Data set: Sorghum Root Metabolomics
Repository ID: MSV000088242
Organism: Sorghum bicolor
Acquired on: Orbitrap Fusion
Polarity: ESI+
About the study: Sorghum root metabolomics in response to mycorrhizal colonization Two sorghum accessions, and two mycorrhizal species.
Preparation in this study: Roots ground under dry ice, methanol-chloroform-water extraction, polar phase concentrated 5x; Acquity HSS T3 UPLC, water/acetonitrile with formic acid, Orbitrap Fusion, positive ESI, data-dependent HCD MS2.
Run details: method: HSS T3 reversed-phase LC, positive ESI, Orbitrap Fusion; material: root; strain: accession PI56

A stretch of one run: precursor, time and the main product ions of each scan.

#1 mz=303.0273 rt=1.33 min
(190.989 37),
(200.973 10),
(218.984 100),
(233.011 31)

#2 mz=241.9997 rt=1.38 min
(134.999 11),
(153.009 10),
(162.994 28),
(190.988 100),
(218.984 91)

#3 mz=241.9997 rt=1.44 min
(134.998 10),
(153.009 12),
(162.993 28),
(190.988 100),
(218.983 89)

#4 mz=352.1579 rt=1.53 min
(103.989 5),
(152.067 25),
(170.077 13),
(171.109 9),
(196.056 24),
(215.098 15),
(219.108 18),
(221.125 6),
(236.134 13),
(237.119 14),
(246.119 9),
(247.104 15),
(248.135 15),
(249.120 10),
(262.114 16),
(263.097 10),
(263.147 18),
(264.130 8),
(266.146 28),
(267.129 7),
(274.115 20),
(275.101 7),
(289.126 14),
(292.125 100),
(293.110 29),
(317.120 50),
(335.132 17),
(352.158 13)

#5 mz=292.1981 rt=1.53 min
(116.070 7),
(118.086 100),
(158.092 5),
(175.118 26)

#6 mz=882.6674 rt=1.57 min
(97.132 5),
(101.865 6),
(122.924 92),
(125.889 5),
(190.912 52),
(206.886 86),
(208.884 8),
(231.988 9),
(235.056 7),
(237.779 6),
(251.029 8),
(258.899 45),
(273.876 5),
(274.873 100),
(276.870 8),
(290.847 25),
(858.165 7)

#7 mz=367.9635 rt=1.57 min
(171.032 6),
(216.014 100),
(231.988 27),
(306.127 5)

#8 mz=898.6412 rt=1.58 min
(122.924 96),
(124.923 6),
(182.016 5),
(190.912 47),
(206.886 100),
(208.883 8),
(212.842 14),
(231.988 14),
(251.031 9),
(258.899 28),
(274.873 92),
(290.847 39),
(405.290 6)

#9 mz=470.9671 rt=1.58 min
(149.067 6),
(180.023 6),
(212.842 39),
(235.057 100),
(251.031 57),
(297.803 6)

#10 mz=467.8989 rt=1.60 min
(212.842 6),
(216.014 39),
(231.988 100),
(253.970 8)

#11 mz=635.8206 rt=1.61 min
(212.842 6),
(216.014 24),
(231.988 100),
(253.970 15),
(269.944 19),
(337.932 9)

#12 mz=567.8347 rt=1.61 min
(231.988 100),
(269.944 18)

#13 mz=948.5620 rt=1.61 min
(122.924 62),
(124.922 11),
(190.912 10),
(206.886 100),
(208.884 28),
(274.874 28),
(276.871 6),
(290.847 51),
(292.845 24),
(716.610 4)

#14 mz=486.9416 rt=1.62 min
(173.507 63),
(235.057 47),
(251.030 100)

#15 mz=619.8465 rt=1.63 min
(80.087 6),
(212.841 6),
(216.014 73),
(231.988 100),
(253.970 23),
(269.944 14),
(300.860 5),
(337.934 7),
(518.121 7)

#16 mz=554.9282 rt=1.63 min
(235.057 76),
(251.002 7),
(251.030 100),
(504.576 6)

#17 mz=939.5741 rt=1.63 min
(82.898 5),
(122.924 24),
(192.998 17),
(206.885 28),
(208.972 100),
(210.971 12),
(222.988 6),
(238.001 4),
(274.873 15),
(290.847 21),
(292.843 5),
(292.934 15),
(310.043 6),
(321.928 4),
(330.893 7),
(338.154 5),
(347.031 5),
(363.009 7),
(366.875 8),
(382.901 5),
(398.873 6),
(400.967 6),
(613.821 5),
(918.199 5)

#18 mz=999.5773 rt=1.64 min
(122.924 10),
(192.998 9),
(206.885 14),
(208.884 5),
(208.972 100),
(210.970 7),
(274.874 10),
(276.959 6),
(290.844 6),
(292.934 17),
(314.917 9),
(330.892 5),
(378.983 8),
(416.939 6)

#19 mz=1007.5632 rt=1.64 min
(122.924 10),
(192.999 12),
(206.886 5),
(208.972 100),
(210.970 12),
(290.846 5),
(292.933 7),
(296.730 4),
(378.983 7),
(384.990 9),
(400.963 9),
(416.940 7),
(732.439 5)

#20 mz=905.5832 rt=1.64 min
(122.924 8),
(192.998 18),
(206.885 11),
(208.972 100),
(210.970 14),
(248.930 5),
(290.847 6),
(292.932 5),
(347.031 5),
(347.185 5),
(348.003 6),
(363.006 11),
(400.964 8),
(475.494 5)

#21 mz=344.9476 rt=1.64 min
(190.962 8),
(191.946 15),
(192.998 100),
(208.972 66)

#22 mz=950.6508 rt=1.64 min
(192.999 23),
(208.972 100),
(210.971 12),
(363.007 13),
(378.981 9),
(400.964 11)

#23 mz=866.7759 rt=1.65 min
(192.998 62),
(194.001 6),
(194.996 5),
(208.972 100),
(209.974 6),
(210.970 30),
(274.262 5),
(347.034 13),
(363.008 13),
(690.357 5)

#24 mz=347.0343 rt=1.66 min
(159.998 7),
(175.972 5),
(177.024 31),
(192.999 100)

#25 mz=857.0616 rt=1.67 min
(192.998 55),
(208.972 100),
(210.971 20),
(344.999 12),
(346.994 5),
(347.036 8),
(363.008 6)

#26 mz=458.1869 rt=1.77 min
(85.497 5),
(116.070 100),
(148.512 11),
(148.523 7),
(173.507 14),
(190.768 5),
(244.656 5),
(303.078 6),
(437.395 6)

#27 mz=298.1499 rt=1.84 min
(136.062 5),
(152.056 11),
(166.072 100),
(167.056 11),
(209.026 4)

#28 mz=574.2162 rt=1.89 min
(104.052 30),
(131.070 10),
(133.031 47),
(150.058 100)

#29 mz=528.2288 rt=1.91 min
(86.060 12),
(87.044 20),
(104.070 100),
(212.007 5)

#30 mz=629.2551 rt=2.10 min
(146.060 6),
(159.092 4),
(188.070 100),
(205.097 11)

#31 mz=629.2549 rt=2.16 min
(146.060 8),
(188.070 100),
(205.097 10)

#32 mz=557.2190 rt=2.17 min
(87.055 16),
(133.060 100),
(201.082 5),
(238.114 5),
(335.922 7),
(353.098 5)

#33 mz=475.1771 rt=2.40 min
(85.911 6),
(87.055 15),
(116.033 10),
(133.060 100)

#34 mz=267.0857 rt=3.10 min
(81.305 5),
(100.249 4),
(106.306 5),
(136.061 100),
(148.516 10),
(173.499 8),
(173.514 11),
(181.885 5)

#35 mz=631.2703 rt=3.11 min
(160.075 100),
(186.797 5),
(313.331 4),
(410.882 5),
(426.250 5),
(514.191 5)

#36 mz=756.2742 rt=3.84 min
(149.059 5),
(167.070 26),
(181.085 44),
(211.073 5),
(211.096 100)

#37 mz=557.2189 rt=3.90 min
(87.055 16),
(133.060 100),
(173.488 5),
(173.513 15)

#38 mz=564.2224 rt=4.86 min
(133.097 8),
(160.007 7),
(198.021 100),
(252.069 15),
(270.079 55),
(316.279 7),
(381.803 6),
(470.337 7)

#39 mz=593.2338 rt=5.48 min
(118.065 4),
(146.060 8),
(155.070 13),
(188.070 100),
(205.097 9),
(227.092 19),
(269.081 37)

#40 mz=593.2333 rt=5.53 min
(146.060 10),
(155.070 15),
(188.071 100),
(205.097 8),
(209.081 5),
(227.091 22),
(269.081 19)

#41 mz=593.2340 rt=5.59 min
(146.060 9),
(155.070 9),
(188.070 100),
(205.097 8),
(227.091 16),
(269.081 10)

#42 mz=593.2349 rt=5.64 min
(146.060 10),
(155.070 12),
(188.070 100),
(205.097 8),
(227.092 16),
(269.081 13)

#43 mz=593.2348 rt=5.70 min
(146.060 10),
(155.070 7),
(188.070 100),
(205.097 8),
(227.091 14),
(269.081 8)

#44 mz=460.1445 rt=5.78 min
(137.059 33),
(178.849 28),
(329.120 100),
(437.475 25)

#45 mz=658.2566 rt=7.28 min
(136.061 24),
(145.049 5),
(187.865 5),
(202.109 17),
(220.119 100),
(526.217 10),
(526.616 5),
(590.560 5)

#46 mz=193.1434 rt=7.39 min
(93.945 5),
(107.049 20),
(122.953 6),
(135.044 100),
(155.814 6)

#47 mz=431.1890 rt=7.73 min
(269.081 100),
(431.190 35)

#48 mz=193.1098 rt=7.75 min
(96.177 5),
(107.048 24),
(109.799 5),
(135.044 100),
(148.513 10),
(148.524 9),
(165.434 6),
(173.511 17),
(186.100 5)

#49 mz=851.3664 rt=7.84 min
(173.132 5),
(191.142 5),
(203.052 100),
(393.189 32),
(437.180 38)

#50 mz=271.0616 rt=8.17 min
(95.862 4),
(124.875 4),
(181.031 32),
(271.060 100)

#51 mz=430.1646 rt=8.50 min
(98.060 6),
(160.006 32),
(182.027 8),
(198.022 100),
(198.043 5),
(214.053 6),
(252.069 7)
